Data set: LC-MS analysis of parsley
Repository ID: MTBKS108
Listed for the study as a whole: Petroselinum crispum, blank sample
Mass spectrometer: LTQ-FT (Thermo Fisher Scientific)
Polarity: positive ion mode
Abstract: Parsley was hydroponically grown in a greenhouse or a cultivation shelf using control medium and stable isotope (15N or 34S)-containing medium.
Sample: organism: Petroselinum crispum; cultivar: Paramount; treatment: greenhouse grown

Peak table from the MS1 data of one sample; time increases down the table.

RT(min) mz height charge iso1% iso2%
56.74 479.155 3.0e4 - - -
56.77 526.180 6.9e4 - - -
56.77 581.567 6.9e4 - - -
56.77 613.875 5.2e4 - - -
56.77 480.428 5.1e4 - - -
56.77 442.301 4.6e4 - - -
56.77 703.189 3.6e4 - - -
56.77 183.086 3.3e4 - - -
56.77 789.259 2.8e4 - - -
56.80 649.983 6.5e4 - - -
56.80 581.560 6.0e4 - - -
56.80 1381.164 4.7e4 - - -
56.80 736.645 4.4e4 - - -
56.80 480.421 4.3e4 - - -
56.80 690.607 4.2e4 - - -
56.80 1104.948 3.9e4 - - -
56.80 552.489 3.7e4 - - -
56.80 542.138 3.6e4 - - -
56.80 441.994 3.3e4 - - -
56.80 849.970 3.2e4 - - -
56.80 409.251 2.8e4 - - -
56.80 356.447 2.7e4 - - -
56.80 1004.503 2.6e4 - - -
56.84 395.090 9.4e4 1 22 -
56.84 413.101 4.8e4 1 24 -
56.84 395.081 3.1e4 - - -
56.84 415.112 2.8e4 - - -
56.84 552.478 2.7e4 - - -
56.84 935.226 2.7e4 - - -
56.84 409.255 2.6e4 - - -
56.87 377.087 9.2e4 - - -
56.87 607.130 5.7e4 1 28 -
56.87 560.135 5.3e4 1 24 -
56.87 395.083 3.5e4 - - -
56.87 413.092 2.9e4 - - -
56.87 1134.194 2.6e4 - - -
56.90 1117.221 1.3e5 1 60 -
56.90 541.135 1.3e5 - - -
56.90 576.157 1.1e5 1 31 -
56.90 581.584 7.4e4 - - -
56.90 526.192 6.8e4 - - -
56.90 649.998 6.1e4 - - -
56.90 613.893 5.5e4 - - -
56.90 480.442 5.1e4 - - -
56.90 736.667 5.0e4 - - -
56.90 956.246 3.6e4 - - -
56.90 409.268 2.7e4 - - -
56.93 395.090 9.7e4 - - -
56.93 526.184 5.5e4 - - -
56.93 625.141 5.4e4 - - -
56.93 736.658 4.6e4 - - -
56.93 690.622 4.4e4 - - -
56.93 1104.976 4.1e4 - - -
56.93 771.178 3.9e4 - - -
56.93 1004.530 3.1e4 - - -
56.93 559.120 3.0e4 - - -
56.93 409.260 3.0e4 - - -
56.97 1347.329 6.5e4 1 73 28
56.97 690.627 4.9e4 - - -
56.97 953.192 4.2e4 1 44 -
56.97 1117.172 4.1e4 1 72 30
56.97 442.008 3.8e4 - - -
56.97 1155.241 3.6e4 1 65 29
56.97 850.001 3.3e4 - - -
56.97 619.186 2.7e4 - - -
56.97 381.042 2.6e4 - - -
56.97 576.187 2.6e4 1 25 -
56.97 356.460 2.5e4 - - -
57.00 736.678 5.7e4 - - -
57.00 480.446 5.5e4 - - -
57.00 643.151 5.3e4 - - -
57.00 604.203 4.8e4 - - -
57.00 1139.269 3.0e4 - - -
57.00 334.859 2.8e4 - - -
57.00 409.272 2.7e4 - - -
57.00 865.175 2.7e4 - - -
57.00 381.045 2.6e4 - - -
57.04 597.102 9.2e4 1 40 -
57.04 526.210 6.3e4 - - -
57.04 613.909 4.9e4 - - -
57.04 690.644 4.6e4 - - -
57.04 736.689 4.4e4 - - -
57.04 480.453 4.3e4 - - -
57.04 552.520 3.5e4 - - -
57.04 442.018 2.8e4 - - -
57.07 397.105 5.4e4 - - -
57.07 581.127 4.7e4 - - -
57.07 1144.242 2.7e4 2 89 -
57.10 526.197 7.0e4 - - -
57.10 437.128 4.7e4 - - -
57.17 581.577 6.0e4 - - -
57.17 486.328 5.7e4 1 20 -
57.17 649.997 4.8e4 - - -
57.17 586.105 4.5e4 2 48 -
57.17 613.887 3.8e4 - - -
57.17 865.677 2.9e4 2 64 -
57.20 183.086 3.4e4 - - -
57.20 578.119 3.1e4 2 50 -
57.27 721.198 6.5e4 1 31 -
57.34 621.284 5.9e4 1 29 -
57.37 183.086 3.0e4 - - -
57.44 751.209 3.3e4 1 39 -
57.44 680.322 2.9e4 1 34 -
57.47 309.097 4.2e4 1 14 -
57.51 530.354 5.8e4 1 22 -
57.58 1191.284 6.6e4 1 68 24
57.65 803.218 6.5e4 1 44 11
57.80 574.380 5.8e4 1 28 -
57.80 733.197 3.9e4 1 33 -
57.84 651.155 7.5e4 - - -
57.87 857.249 5.9e4 1 43 12
58.02 835.266 7.4e4 1 44 14
58.09 618.406 5.7e4 1 31 5
58.12 601.266 8.6e4 1 34 6
58.12 439.357 2.6e4 1 27 -
58.26 819.270 5.6e4 1 42 8
58.30 662.432 3.2e4 1 42 -
58.33 650.432 3.2e4 1 36 -
58.43 492.241 1.3e5 1 26 3
58.43 468.238 7.8e4 2 52 -
58.47 309.097 1.2e5 1 14 -
58.50 473.144 4.5e4 1 25 -
58.50 694.458 3.6e4 1 36 -
58.54 420.223 5.7e4 1 17 -
58.54 801.224 2.9e4 1 40 -
58.59 183.086 2.8e4 - - -
58.62 663.303 6.2e4 1 35 -
58.69 738.485 3.7e4 1 25 11
58.76 859.266 4.5e4 1 43 9
58.76 831.234 3.3e4 1 42 7
58.83 782.511 2.8e4 1 40 12
58.87 400.272 3.1e4 - - -
58.94 676.289 7.9e4 1 34 8
58.97 422.285 3.7e4 2 46 -
59.04 183.086 2.7e4 - - -
59.08 453.139 5.0e4 - - -
59.08 444.298 4.1e4 2 52 -
59.15 617.186 8.1e4 1 33 6
59.15 471.150 3.9e4 1 23 -
59.19 466.312 4.6e4 2 41 -
59.22 952.360 5.1e4 1 54 13
59.22 781.197 4.5e4 1 38 14
59.33 488.325 3.3e4 2 50 -
59.37 735.213 1.3e5 - - -
59.41 183.086 2.7e4 1 8 -
59.55 765.223 4.7e4 1 35 8
59.63 183.086 2.9e4 - - -
59.74 983.318 1.0e5 1 52 16
59.74 395.097 7.2e4 1 17 -
59.74 648.295 2.9e4 1 30 -
59.99 309.133 6.0e4 1 14 -
60.44 703.187 2.7e4 - - -
60.51 183.086 2.7e4 1 8 -
60.55 645.292 1.3e5 1 32 6
60.62 662.310 3.3e4 1 35 -
60.73 1134.308 3.6e4 - - -
60.73 1117.283 3.3e4 - - -
61.14 183.086 2.8e4 - - -
61.44 935.353 3.2e4 1 46 17
61.58 529.384 7.3e4 1 28 -
61.84 828.422 4.1e4 1 34 12
62.55 1112.533 2.6e4 1 60 22
62.55 183.086 2.6e4 - - -
62.62 1112.122 2.8e4 1 19 -
62.66 244.191 5.6e4 1 13 -
63.23 1327.045 3.0e4 - - -
63.31 183.086 2.9e4 - - -
63.35 1034.510 7.9e4 1 52 14
63.39 271.060 3.1e4 1 16 -
63.51 316.284 2.7e4 - - -
63.75 609.341 2.6e4 1 37 -
63.94 797.265 4.6e4 1 47 12
64.13 912.453 3.1e4 1 48 12
64.24 1004.499 8.8e4 1 50 14
64.32 705.181 3.6e4 - - -
65.20 885.441 2.7e4 1 53 13
65.49 666.369 1.2e5 1 30 6
65.49 649.343 6.1e4 1 35 7
65.49 536.267 3.2e4 1 34 -
65.92 183.086 3.0e4 - - -
66.06 927.451 3.1e4 1 51 9
66.36 318.300 7.2e4 1 20 -
66.47 1016.499 5.8e4 1 52 18
67.10 928.483 3.1e4 1 48 14
67.18 822.448 2.7e4 1 39 12
67.25 955.447 3.2e4 1 53 17
67.63 634.315 3.9e4 1 30 -
67.67 988.504 8.2e4 1 48 13
67.75 841.451 2.6e4 1 65 14
68.12 622.365 3.3e4 1 22 -
68.12 578.338 2.8e4 1 19 -
68.15 490.286 6.6e4 1 18 6
68.15 534.312 3.0e4 1 18 8
68.19 446.260 6.1e4 1 18 6
68.38 402.234 3.0e4 1 17 -
68.71 1002.036 3.2e4 2 74 -
68.75 1001.785 2.6e4 2 116 -
68.84 583.255 3.1e4 1 37 -
69.34 954.499 4.8e4 1 55 16
69.93 632.364 3.2e4 1 33 -
70.01 634.315 4.7e4 1 36 6
70.24 1092.315 4.1e4 1 19 -
70.24 1092.065 4.1e4 2 94 -
70.28 1092.816 2.6e4 - - -
70.61 954.499 4.6e4 1 51 15
70.68 648.331 1.1e5 1 32 6
71.33 583.255 5.9e4 1 36 5
71.40 247.060 2.8e4 - - -
71.78 218.053 4.4e4 - - -
71.88 581.580 2.8e4 - - -
71.88 526.194 2.6e4 - - -
71.98 218.053 8.4e4 1 6 -
71.98 217.047 2.9e4 - - -
72.02 515.321 2.6e4 1 39 -
72.05 659.363 8.0e4 1 37 11
72.05 353.268 5.3e4 1 23 -
72.05 497.311 4.5e4 1 29 -
72.08 581.588 2.8e4 - - -
72.08 526.201 2.7e4 - - -
72.53 183.086 2.6e4 - - -
72.76 183.086 2.9e4 1 10 -
72.83 425.136 5.0e4 1 26 -
72.94 209.081 3.0e4 1 16 -
73.07 615.404 4.5e4 1 40 10
73.11 249.206 8.2e4 1 15 -
73.11 325.237 3.5e4 - - -
73.14 266.233 1.0e5 1 16 -
73.24 325.237 9.9e4 1 17 -
73.27 487.290 9.8e4 1 31 -
73.27 990.599 4.0e4 1 51 13
73.27 491.300 3.5e4 1 32 -
73.27 525.246 3.0e4 1 41 -
73.40 613.886 3.2e4 - - -
73.44 581.579 7.1e4 - - -
73.44 526.193 6.9e4 - - -
73.44 650.002 6.5e4 - - -
73.44 694.400 6.1e4 1 35 -
73.44 480.436 4.9e4 - - -
73.44 736.665 4.5e4 - - -
73.44 690.622 4.2e4 - - -
73.44 552.501 3.9e4 - - -
73.44 442.003 3.3e4 - - -
73.44 509.272 3.2e4 - - -
73.44 249.206 3.1e4 - - -
73.44 409.263 2.7e4 - - -
73.47 255.092 6.4e4 - - -
73.47 581.602 6.2e4 - - -
73.47 526.213 5.5e4 - - -
73.47 613.893 4.9e4 - - -
73.47 480.456 4.4e4 - - -
73.47 253.079 4.1e4 - - -
73.47 552.524 3.3e4 - - -
73.47 677.374 3.2e4 1 35 -
73.47 442.020 2.7e4 - - -
73.50 581.586 6.9e4 - - -
73.50 480.444 4.8e4 - - -
73.50 690.634 4.3e4 - - -
73.50 552.507 3.9e4 - - -
73.50 442.009 2.9e4 - - -
73.50 929.452 2.7e4 - - -
73.53 581.619 3.7e4 - - -
73.53 650.045 2.9e4 - - -
73.53 1105.016 2.9e4 - - -
73.53 480.469 2.8e4 - - -
73.53 850.026 2.6e4 - - -
73.56 505.154 6.8e4 1 34 11
73.56 581.595 5.3e4 - - -
73.56 650.016 4.9e4 - - -
73.56 613.906 3.9e4 - - -
73.56 1381.246 3.7e4 - - -
73.56 690.645 3.6e4 - - -
73.56 552.517 2.9e4 - - -
73.59 526.207 5.3e4 - - -
73.59 650.025 5.1e4 - - -
73.59 480.451 4.1e4 - - -
73.59 442.021 2.7e4 - - -
73.62 613.914 4.3e4 - - -
73.65 526.217 5.3e4 - - -
73.65 812.485 3.6e4 1 38 -
73.65 690.654 3.5e4 - - -
73.68 650.034 4.5e4 - - -
73.68 476.277 4.2e4 1 23 -
73.75 526.227 3.8e4 - - -
73.75 511.259 3.2e4 1 43 -
73.82 259.180 2.9e4 1 14 -
73.85 581.587 2.9e4 - - -
73.89 768.459 6.6e4 1 40 12
74.16 277.180 4.8e4 1 19 -
74.40 504.317 4.4e4 1 29 -
74.71 601.343 3.2e4 - - -
74.82 183.086 2.8e4 - - -
74.89 476.277 1.2e5 1 23 2
75.03 557.317 3.0e4 1 19 8
75.31 518.324 7.0e4 1 25 -
75.31 549.331 6.6e4 - - -
75.41 513.291 4.4e4 - - -
75.41 318.105 3.6e4 - - -
75.55 287.087 5.8e4 - - -
75.58 581.613 4.8e4 - - -
75.58 334.128 4.0e4 1 19 -
75.58 650.045 2.8e4 - - -
75.64 526.218 4.5e4 - - -
75.64 603.186 3.2e4 1 41 -
75.68 253.086 5.6e4 - - -
75.68 1381.226 3.1e4 - - -
75.68 526.195 2.8e4 - - -
75.71 287.083 7.1e4 - - -
75.71 581.604 6.0e4 - - -
75.71 650.026 5.3e4 - - -
75.71 480.452 4.2e4 - - -
75.71 613.916 4.1e4 - - -
75.71 690.652 3.6e4 - - -
75.71 552.527 3.4e4 - - -
75.71 601.137 3.3e4 2 43 -
75.74 735.191 8.6e4 2 84 -
75.74 525.231 5.4e4 - - -
75.74 622.634 3.7e4 1 28 -
75.74 526.234 3.0e4 - - -
75.74 743.177 2.6e4 2 57 -
75.77 590.202 1.3e5 1 38 -
75.77 600.135 1.2e5 2 66 -
75.77 477.606 6.9e4 2 46 -
75.77 526.226 6.1e4 - - -
75.77 650.038 5.2e4 - - -
75.77 613.928 4.6e4 - - -
75.77 480.468 4.3e4 - - -
75.77 736.709 3.8e4 - - -
75.77 509.257 3.5e4 - - -
75.77 328.118 3.4e4 - - -
75.77 552.536 3.3e4 - - -
75.77 304.118 2.9e4 - - -
75.80 592.149 6.1e4 2 86 -
75.80 581.591 5.1e4 - - -
75.80 526.203 4.4e4 - - -
75.80 469.265 3.8e4 - - -
75.80 613.901 3.5e4 - - -
75.80 736.194 3.1e4 - - -
75.80 552.513 2.9e4 - - -
75.83 736.693 4.6e4 - - -
75.83 505.300 3.4e4 - - -
75.83 552.518 2.9e4 - - -
75.86 253.086 5.5e4 1 21 -
75.86 526.212 5.5e4 - - -
75.86 517.186 4.0e4 1 37 -
75.86 480.460 3.4e4 - - -
75.86 183.087 2.6e4 - - -
75.89 535.196 1.2e5 1 31 -
75.89 625.358 2.8e4 1 42 -
75.92 220.170 7.1e4 1 10 -
75.92 220.169 4.6e4 1 16 -
75.92 183.086 2.7e4 - - -
75.96 660.395 9.0e4 1 36 -
75.99 607.348 5.0e4 1 40 -
76.05 581.626 3.3e4 - - -
76.05 650.051 2.7e4 - - -
76.15 835.458 2.6e4 1 43 -
76.22 425.238 4.2e4 1 17 9
76.31 696.416 1.2e5 1 36 8
76.31 679.389 7.7e4 1 34 10
76.38 221.173 4.6e4 - - -
76.41 183.086 2.8e4 - - -
76.45 526.208 3.1e4 - - -
76.62 650.021 3.2e4 - - -
76.71 381.212 3.3e4 - - -
76.71 581.618 2.9e4 - - -
76.71 650.042 2.7e4 - - -
76.74 221.173 7.9e4 - - -
76.80 581.584 2.7e4 - - -
77.08 186.185 2.6e4 1 12 -
77.18 186.185 3.2e4 1 12 -
77.30 372.223 7.7e4 1 16 2
77.30 355.196 3.4e4 1 23 -
77.30 524.322 2.9e4 1 37 -
77.33 489.284 6.4e4 1 29 6
77.41 1103.321 1.1e5 1 6 -
77.41 1102.318 5.9e4 - - -
77.41 183.086 3.3e4 - - -
77.45 599.409 6.8e4 1 48 10
77.49 183.086 2.6e4 - - -
77.85 273.196 9.5e4 1 21 -
77.91 506.332 7.7e4 1 28 -
77.95 210.120 5.6e4 - - -
77.95 471.295 3.4e4 1 24 -
77.95 489.305 3.2e4 1 38 -
77.98 581.582 2.7e4 - - -
77.98 649.999 2.7e4 - - -
78.02 210.120 6.4e4 1 10 -
78.05 251.148 4.5e4 1 8 -
78.08 581.592 5.6e4 - - -
78.08 526.202 5.4e4 - - -
78.08 650.011 4.6e4 - - -
78.08 613.901 3.9e4 - - -
78.08 480.447 3.8e4 - - -
78.08 552.513 3.1e4 - - -
78.08 690.635 3.1e4 - - -
78.08 442.013 2.7e4 - - -
78.11 736.674 3.3e4 - - -
78.17 581.574 4.6e4 - - -
78.17 526.188 4.3e4 - - -
78.17 649.992 3.8e4 - - -
